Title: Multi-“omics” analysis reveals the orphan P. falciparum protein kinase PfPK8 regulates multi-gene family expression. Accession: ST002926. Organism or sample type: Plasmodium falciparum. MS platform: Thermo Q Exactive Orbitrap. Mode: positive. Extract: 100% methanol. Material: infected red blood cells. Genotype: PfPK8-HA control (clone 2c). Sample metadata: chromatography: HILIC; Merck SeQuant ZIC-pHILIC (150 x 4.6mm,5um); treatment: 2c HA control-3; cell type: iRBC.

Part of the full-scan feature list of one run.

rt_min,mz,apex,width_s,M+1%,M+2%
4.92,608.524,1.3e6,34,-,-
4.92,223.063,1.0e6,5,-,-
4.92,722.560,8.4e5,5,-,-
4.92,203.139,8.2e5,10,-,-
4.92,87.287,7.1e5,8,-,-
4.92,204.123,6.8e5,11,-,-
4.92,297.156,3.8e5,8,-,-
4.92,801.617,3.5e5,8,-,-
4.92,675.542,3.0e5,13,-,-
4.93,86.066,8.6e5,7,-,-
4.93,833.240,8.5e5,8,-,-
4.93,124.087,6.9e5,18,-,-
4.93,627.578,2.9e5,9,-,-
4.95,760.219,8.5e5,12,-,-
4.95,298.310,3.1e5,5,-,-
4.97,338.341,1.2e6,63,-,-
4.97,586.540,1.1e6,29,-,-
4.97,908.251,1.0e6,23,-,-
4.97,761.214,7.2e5,10,-,-
4.97,300.290,5.9e5,7,-,-
4.97,734.638,3.2e5,14,-,-
4.97,256.175,3.1e5,12,-,-
4.98,195.122,9.5e5,29,-,-
4.98,166.050,5.9e5,17,-,-
4.98,598.540,3.2e5,8,-,-
4.98,812.677,3.1e5,6,-,-
4.98,214.090,2.5e5,8,-,-
5.00,632.525,1.1e6,25,-,-
5.00,86.952,1.0e6,8,-,-
5.00,100.075,8.6e5,15,-,-
5.00,816.639,5.6e5,23,-,-
5.00,755.539,3.2e5,6,-,-
5.01,247.166,1.1e6,12,-,-
5.01,642.597,9.1e5,5,-,-
5.01,984.266,6.5e5,8,-,-
5.01,415.237,5.2e5,13,-,-
5.01,664.583,3.7e5,6,-,-
5.01,480.344,3.2e5,7,-,-
5.04,86.952,8.1e5,4,-,-
5.04,171.149,5.7e5,8,-,-
5.04,815.629,3.8e5,6,-,-
5.04,280.263,2.7e5,6,-,-
5.06,179.107,2.5e5,8,-,-
5.08,792.559,1.1e6,40,-,-
5.08,285.298,2.6e5,8,-,-
5.09,662.570,1.3e6,67,-,-
5.09,217.107,3.3e5,8,-,-
5.11,1058.285,6.0e5,11,-,-
5.11,229.154,2.9e5,17,-,-
5.11,197.152,2.3e5,42,-,-
5.12,86.952,8.1e5,5,-,-
5.12,87.287,7.3e5,4,-,-
5.12,89.842,6.8e5,8,-,-
5.12,239.237,3.3e5,18,-,-
5.12,792.634,3.2e5,11,-,-
5.12,85.842,2.2e5,4,-,-
5.14,663.574,7.1e5,18,42,-
5.14,87.846,4.6e5,30,-,-
5.14,340.293,2.0e5,10,-,-
5.15,1132.307,5.7e5,8,-,-
5.15,799.604,4.2e5,9,-,-
5.15,193.600,2.7e5,29,-,-
5.17,87.176,1.3e6,10,-,-
5.17,146.081,6.7e5,10,-,-
5.19,245.149,7.5e5,19,-,-
5.19,688.585,7.0e5,21,-,-
5.19,708.543,6.2e5,9,-,-
5.19,788.693,3.7e5,5,-,-
5.20,752.558,8.5e5,11,-,-
5.20,1205.326,6.0e5,26,-,-
5.20,909.250,5.8e5,15,-,-
5.20,759.644,3.5e5,6,-,-
5.20,350.316,2.7e5,11,-,-
5.22,171.113,9.0e5,26,-,-
5.22,788.768,8.3e5,20,-,-
5.22,86.066,7.5e5,13,-,-
5.22,729.525,5.7e5,10,-,-
5.22,684.554,5.4e5,7,-,-
5.22,739.510,5.2e5,9,-,-
5.23,87.176,1.3e6,46,-,-
5.23,686.571,7.5e5,11,-,-
5.23,212.121,3.7e5,11,-,-
5.23,353.266,3.2e5,17,-,-
5.23,812.677,3.2e5,13,-,-
5.25,1130.310,9.7e5,70,-,-
5.25,339.290,9.4e5,49,-,-
5.25,603.534,6.6e5,11,-,-
5.25,130.050,5.3e5,10,-,-
5.25,765.606,3.2e5,36,-,-
5.26,598.539,6.4e5,7,-,-
5.26,755.541,4.8e5,24,-,-
5.28,761.441,1.1e6,18,-,-
5.28,213.098,3.4e5,28,-,-
5.28,104.070,3.2e5,10,-,-
5.29,378.348,7.2e5,6,-,-
5.29,792.633,4.5e5,14,-,-
5.29,250.118,1.9e5,15,-,-
5.31,87.287,6.0e5,10,-,-
5.33,578.521,6.5e5,8,-,-
5.33,633.528,5.5e5,11,-,-
5.33,815.630,3.0e5,13,-,-
5.33,587.544,2.6e5,7,-,-
5.34,760.220,9.3e5,10,-,-
5.34,314.277,8.7e5,6,-,-
5.34,777.616,7.4e5,29,-,-
5.34,86.066,7.2e5,8,-,-
5.34,1206.322,5.5e5,9,-,-
5.36,86.952,8.6e5,15,-,-
5.36,577.518,8.6e5,5,-,-
5.36,764.531,5.6e5,47,-,-
5.36,214.090,5.0e5,11,-,-
5.36,401.341,2.7e5,15,-,-
5.37,611.544,1.4e6,66,-,-
5.37,348.772,1.1e6,16,-,-
5.37,1203.334,5.5e5,12,-,-
5.37,835.232,4.8e5,10,-,-
5.37,86.728,2.2e5,28,-,-
5.39,614.565,1.3e6,76,-,-
5.39,86.066,7.2e5,6,-,-
5.39,612.175,2.5e5,5,-,-
5.39,627.700,2.1e5,7,-,-
5.40,624.555,6.3e5,17,-,-
5.42,760.468,1.2e6,8,-,-
5.42,524.370,2.3e5,16,-,-
5.44,626.571,9.8e5,37,-,-
5.44,86.952,8.0e5,16,-,-
5.44,1128.313,7.0e5,7,-,-
5.44,822.600,6.6e5,9,-,-
5.44,342.308,6.5e5,6,-,-
5.44,750.592,6.4e5,9,-,-
5.44,873.774,3.1e5,6,-,-
5.45,1131.305,6.8e5,19,-,-
5.45,816.640,5.3e5,15,-,-
5.45,760.360,5.3e5,8,-,-
5.45,350.316,4.8e5,12,-,-
5.45,803.633,2.7e5,21,-,-
5.47,87.287,5.1e5,8,-,-
5.48,1055.296,8.6e5,75,-,-
5.48,627.576,5.4e5,17,-,-
5.48,833.588,2.8e5,10,-,-
5.48,734.638,2.8e5,4,-,-
5.48,89.954,2.6e5,37,-,-
5.50,238.114,1.3e6,18,-,-
5.50,1054.298,6.8e5,11,-,-
5.50,1204.327,6.2e5,10,-,-
5.50,877.802,5.9e5,8,-,-
5.50,883.609,4.9e5,6,-,-
5.50,793.558,2.2e5,8,-,-
5.51,349.265,8.9e5,23,63,-
5.51,648.629,6.0e5,5,-,-
5.51,836.543,2.7e5,8,-,-
5.53,800.613,7.0e5,9,-,-
5.55,283.282,1.1e6,62,-,-
5.55,1129.313,5.9e5,8,-,-
5.55,900.798,5.1e5,18,-,-
5.55,298.310,4.9e5,30,-,-
5.55,609.528,4.4e5,40,-,-
5.56,788.461,7.2e5,17,-,-
5.56,89.842,6.8e5,14,-,-
5.56,729.526,3.2e5,12,-,-
5.56,257.267,2.8e5,17,-,-
5.58,189.123,4.8e5,26,-,-
5.58,759.644,3.4e5,13,-,-
5.58,1206.313,2.8e5,10,-,-
5.59,880.593,2.6e5,5,-,-
5.61,87.511,1.1e6,15,-,-
5.61,268.190,8.8e5,7,-,-
5.61,86.066,7.2e5,11,-,-
5.61,219.134,6.8e5,15,-,-
5.61,87.287,5.5e5,12,-,-
5.62,300.290,5.2e5,12,-,-
5.62,733.614,4.5e5,31,-,-
5.62,214.090,4.3e5,16,-,-
5.62,298.274,2.8e5,25,-,-
5.62,835.234,2.4e5,13,-,-
5.64,146.081,7.6e5,13,-,-
5.64,587.544,2.8e5,10,-,-
5.64,217.107,2.3e5,15,-,-
5.65,642.596,7.9e5,17,-,-
5.65,983.271,7.7e5,7,-,-
5.65,1205.326,5.9e5,5,-,-
5.65,475.222,5.5e5,7,-,-
5.67,760.770,1.1e6,13,-,-
5.67,392.287,8.6e5,7,-,-
5.67,86.066,6.6e5,5,-,-
5.67,792.631,5.6e5,6,-,-
5.67,1202.334,5.5e5,19,-,-
5.67,280.263,3.1e5,24,-,-
5.67,193.600,2.5e5,35,-,-
5.67,896.772,2.4e5,12,-,-
5.67,144.138,2.0e5,8,-,-
5.69,758.642,3.5e5,14,-,-
5.69,530.282,2.4e5,10,-,-
5.70,179.106,2.5e5,19,-,-
5.70,86.178,2.1e5,14,-,-
5.72,285.298,2.9e5,11,-,-
5.72,883.614,2.8e5,7,-,-
5.72,171.101,1.7e5,7,-,-
5.73,384.187,1.2e6,30,-,-
5.73,708.543,5.8e5,15,-,-
